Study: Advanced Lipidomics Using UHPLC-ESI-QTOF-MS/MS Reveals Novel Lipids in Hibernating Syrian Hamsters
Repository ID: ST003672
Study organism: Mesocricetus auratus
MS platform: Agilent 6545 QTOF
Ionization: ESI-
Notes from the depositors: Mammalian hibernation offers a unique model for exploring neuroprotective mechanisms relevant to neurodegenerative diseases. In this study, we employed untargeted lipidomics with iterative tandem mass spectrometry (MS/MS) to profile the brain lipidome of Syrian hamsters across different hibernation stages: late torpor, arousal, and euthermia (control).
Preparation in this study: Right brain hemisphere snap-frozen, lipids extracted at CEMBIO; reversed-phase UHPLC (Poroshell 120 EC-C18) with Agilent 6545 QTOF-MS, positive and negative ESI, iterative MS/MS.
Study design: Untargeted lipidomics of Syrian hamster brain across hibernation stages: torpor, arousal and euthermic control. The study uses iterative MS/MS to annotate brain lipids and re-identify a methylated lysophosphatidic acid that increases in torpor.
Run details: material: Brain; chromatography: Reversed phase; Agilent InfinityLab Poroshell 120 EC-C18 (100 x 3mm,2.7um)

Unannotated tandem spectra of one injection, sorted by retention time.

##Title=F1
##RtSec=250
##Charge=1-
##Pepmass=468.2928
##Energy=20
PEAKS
{59.0133, 322}
{61.9890, 999}
{64.0050, 99}
{65.0023, 89}
{116.9278, 94}
{117.0335, 23}
{141.0166, 177}
{153.1272, 70}
{171.0677, 70}
{183.0035, 53}
{223.1942, 21}
{242.1734, 31}
{281.2491, 36}
{283.2575, 61}
{347.8603, 31}
{358.3324, 56}
{361.9461, 44}
{370.2043, 26}
{407.2790, 102}
{408.2845, 630}
{409.2759, 96}
{424.4999, 46}
{450.2318, 31}

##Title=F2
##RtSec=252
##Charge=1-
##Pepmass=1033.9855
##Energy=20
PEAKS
{68.9953, 46}
{112.9852, 999}
{1033.9886, 28}

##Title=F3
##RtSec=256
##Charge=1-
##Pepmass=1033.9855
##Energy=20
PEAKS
{68.9957, 55}
{112.9852, 999}
{113.9891, 24}
{1033.9863, 34}

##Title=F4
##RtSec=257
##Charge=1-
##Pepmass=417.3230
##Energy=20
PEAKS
{59.0144, 999}

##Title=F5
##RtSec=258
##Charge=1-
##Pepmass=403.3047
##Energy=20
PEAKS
{44.9986, 86}
{116.0395, 64}
{117.0365, 999}
{283.2640, 78}

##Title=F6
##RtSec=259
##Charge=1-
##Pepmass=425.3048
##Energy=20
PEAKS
{117.0363, 55}
{119.0341, 24}
{141.0336, 69}
{163.9414, 21}
{227.2001, 27}
{283.2634, 999}
{284.2680, 114}
{385.2778, 26}
{405.2990, 413}
{406.3004, 24}
{425.3047, 451}

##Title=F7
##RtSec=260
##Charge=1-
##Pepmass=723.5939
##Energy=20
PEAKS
{43.9516, 12}
{85.0059, 40}
{114.9118, 9}
{148.9597, 10}
{153.0520, 15}
{175.1112, 21}
{196.0355, 10}
{224.1275, 13}
{283.2643, 398}
{284.0194, 9}
{284.2661, 25}
{297.1804, 16}
{312.6667, 9}
{316.0655, 13}
{322.0118, 20}
{367.2546, 11}
{436.0692, 15}
{444.9232, 10}
{507.3632, 19}
{534.3572, 9}
{544.2426, 20}
{564.3765, 10}
{642.3799, 11}
{668.5782, 12}
{689.8728, 23}
{721.3542, 12}
{723.5944, 999}

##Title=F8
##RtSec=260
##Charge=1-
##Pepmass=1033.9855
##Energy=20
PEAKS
{68.9958, 134}
{112.9852, 999}
{1033.9838, 29}

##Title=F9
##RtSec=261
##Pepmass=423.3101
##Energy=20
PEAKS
{65.0015, 29}
{116.0387, 57}
{117.0361, 999}
{159.0223, 29}
{176.9885, 47}
{283.2628, 92}
{379.3190, 31}
{383.2960, 117}
{403.3064, 29}

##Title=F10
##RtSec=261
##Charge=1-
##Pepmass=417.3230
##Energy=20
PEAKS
{59.0144, 999}
{59.0533, 28}

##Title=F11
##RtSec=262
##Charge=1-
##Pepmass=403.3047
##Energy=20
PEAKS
{53.9744, 31}
{59.0133, 82}
{61.9863, 21}
{71.0150, 28}
{80.9636, 60}
{117.0149, 52}
{117.0363, 999}
{173.0798, 33}
{187.7897, 55}
{196.0842, 31}
{223.0592, 25}
{227.7443, 28}
{265.2533, 35}
{273.1684, 71}
{279.7722, 31}
{281.2493, 33}
{283.2634, 102}
{291.1974, 24}
{309.2774, 58}
{320.9891, 26}
{323.0993, 30}
{348.2351, 24}
{387.9027, 34}

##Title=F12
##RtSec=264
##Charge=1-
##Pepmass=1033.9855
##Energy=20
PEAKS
{68.9950, 63}
{112.9849, 999}
{1033.9856, 28}

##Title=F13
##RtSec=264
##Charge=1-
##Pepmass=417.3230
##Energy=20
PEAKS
{59.0139, 999}

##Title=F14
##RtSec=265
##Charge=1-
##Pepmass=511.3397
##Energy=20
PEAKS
{59.0132, 27}
{108.0114, 91}
{109.0076, 470}
{110.0074, 109}
{111.0038, 999}
{141.0159, 80}
{306.9887, 25}
{451.3274, 155}
{511.3378, 229}

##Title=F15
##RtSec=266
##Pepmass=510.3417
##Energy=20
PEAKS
{59.0133, 41}
{108.0114, 285}
{109.0088, 148}
{110.0073, 999}
{111.0039, 444}
{141.0135, 26}
{265.0054, 45}
{423.6989, 34}
{451.3257, 53}
{510.3420, 181}

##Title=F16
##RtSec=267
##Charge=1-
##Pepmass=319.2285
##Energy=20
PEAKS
{48.0636, 33}
{62.9446, 10}
{79.9569, 191}
{80.9636, 63}
{88.0930, 18}
{98.9734, 17}
{141.0178, 29}
{200.8814, 35}
{270.2496, 14}
{315.1231, 24}
{319.2310, 999}

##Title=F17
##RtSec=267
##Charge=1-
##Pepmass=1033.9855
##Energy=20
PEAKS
{68.9951, 126}
{112.9851, 999}
{1033.9906, 26}

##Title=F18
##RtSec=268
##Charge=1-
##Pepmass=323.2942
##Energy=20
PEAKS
{90.9732, 9}
{96.0469, 11}
{122.0350, 7}
{205.8479, 9}
{261.0814, 12}
{280.1487, 9}
{304.1924, 6}
{323.2943, 999}

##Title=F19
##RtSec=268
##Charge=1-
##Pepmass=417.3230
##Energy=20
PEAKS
{59.0138, 999}

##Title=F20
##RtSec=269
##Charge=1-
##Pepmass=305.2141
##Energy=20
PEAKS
{57.0411, 37}
{59.0139, 488}
{66.8976, 15}
{79.9568, 281}
{135.0913, 23}
{141.0175, 387}
{141.1541, 23}
{162.8044, 18}
{172.9566, 168}
{229.1940, 21}
{246.2997, 26}
{269.0302, 29}
{305.2146, 999}

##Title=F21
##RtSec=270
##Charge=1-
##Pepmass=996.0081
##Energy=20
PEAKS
{41.9904, 85}
{313.2177, 75}
{341.9352, 122}
{348.0468, 95}
{357.9263, 194}
{379.9308, 457}
{419.9596, 82}
{435.8589, 92}
{449.1328, 96}
{469.9470, 807}
{470.9333, 208}
{481.9608, 75}
{485.7137, 92}
{565.9615, 98}
{581.9575, 999}
{582.8256, 88}
{593.9786, 274}
{603.9581, 400}
{615.2108, 113}
{622.1428, 87}
{645.1747, 142}
{672.6280, 102}
{693.9667, 488}
{751.0717, 73}
{767.1563, 90}
{789.9904, 141}
{805.9837, 458}
{814.6662, 160}

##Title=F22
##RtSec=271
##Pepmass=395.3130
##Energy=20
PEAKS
{63.9743, 31}
{64.0049, 46}
{65.0016, 999}
{97.0699, 70}
{176.0226, 33}
{211.2266, 44}
{244.1654, 40}
{257.7570, 24}
{284.1941, 43}
{284.2704, 45}
{291.0539, 38}
{311.1671, 150}
{313.1809, 48}
{313.3039, 20}
{324.8553, 31}
{335.2336, 137}

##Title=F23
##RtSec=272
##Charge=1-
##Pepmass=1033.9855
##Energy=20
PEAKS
{68.9959, 88}
{112.9855, 999}
{1033.9829, 20}

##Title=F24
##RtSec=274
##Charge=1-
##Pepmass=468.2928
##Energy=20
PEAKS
{41.0143, 26}
{59.0137, 445}
{59.0825, 21}
{60.0160, 27}
{61.9888, 999}
{84.0090, 33}
{141.0168, 303}
{223.0214, 41}
{236.7571, 26}
{268.1871, 23}
{304.9216, 23}
{407.2795, 42}
{408.2835, 661}
{409.2831, 60}

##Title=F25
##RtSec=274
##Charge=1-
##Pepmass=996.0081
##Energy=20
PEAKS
{141.0137, 183}
{151.0202, 166}
{167.0078, 86}
{196.9121, 66}
{197.8104, 77}
{207.9063, 116}
{231.0852, 150}
{316.8754, 204}
{338.7483, 82}
{349.6824, 170}
{357.9309, 558}
{358.2076, 73}
{358.3258, 108}
{369.9548, 149}
{379.9326, 339}
{406.3549, 85}
{449.9359, 133}
{469.9402, 627}
{581.9578, 999}
{582.7258, 112}
{603.9550, 228}
{693.9697, 307}
{697.9433, 68}
{705.9901, 72}
{777.4893, 75}
{805.9816, 557}
{827.9886, 75}
{938.4502, 144}

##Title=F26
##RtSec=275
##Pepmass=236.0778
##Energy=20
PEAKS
{48.9761, 707}
{57.9744, 176}
{58.0162, 65}
{132.0463, 999}
{154.0098, 365}
{177.0891, 191}
{200.0689, 306}
{202.1940, 144}
{218.9018, 290}

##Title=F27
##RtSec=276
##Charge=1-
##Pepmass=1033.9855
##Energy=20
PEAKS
{68.9951, 100}
{112.9858, 999}
{1033.9868, 49}

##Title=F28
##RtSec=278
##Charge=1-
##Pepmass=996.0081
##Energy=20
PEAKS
{151.0186, 193}
{202.9451, 120}
{203.8229, 129}
{213.9422, 148}
{257.9354, 201}
{291.2007, 101}
{357.9311, 266}
{369.9467, 97}
{374.1861, 145}
{379.9317, 268}
{442.9899, 107}
{448.4708, 310}
{469.9428, 382}
{481.9614, 186}
{565.9622, 164}
{581.9575, 999}
{593.9728, 218}
{603.9550, 302}
{693.9722, 281}
{705.9989, 197}
{706.9785, 103}
{792.4244, 191}
{805.9883, 916}
{827.9901, 114}
{831.3942, 104}
{892.2591, 149}
{895.4174, 204}
{936.3962, 133}

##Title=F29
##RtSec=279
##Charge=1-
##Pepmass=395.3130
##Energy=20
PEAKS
{44.0135, 139}
{50.9542, 36}
{57.0489, 24}
{59.0131, 67}
{65.0015, 999}
{65.0769, 43}
{106.9880, 180}
{205.0683, 61}
{283.1365, 62}
{334.9343, 87}
{395.3141, 44}

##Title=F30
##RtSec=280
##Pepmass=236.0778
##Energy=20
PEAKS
{44.9804, 87}
{45.9975, 268}
{63.9606, 484}
{79.9406, 999}
{79.9573, 581}
{94.0279, 158}
{94.8967, 46}
{103.1310, 63}
{109.8754, 233}
{132.0482, 205}
{157.9253, 225}
{171.8065, 68}
{177.0014, 108}
{177.0891, 352}
{192.0348, 162}
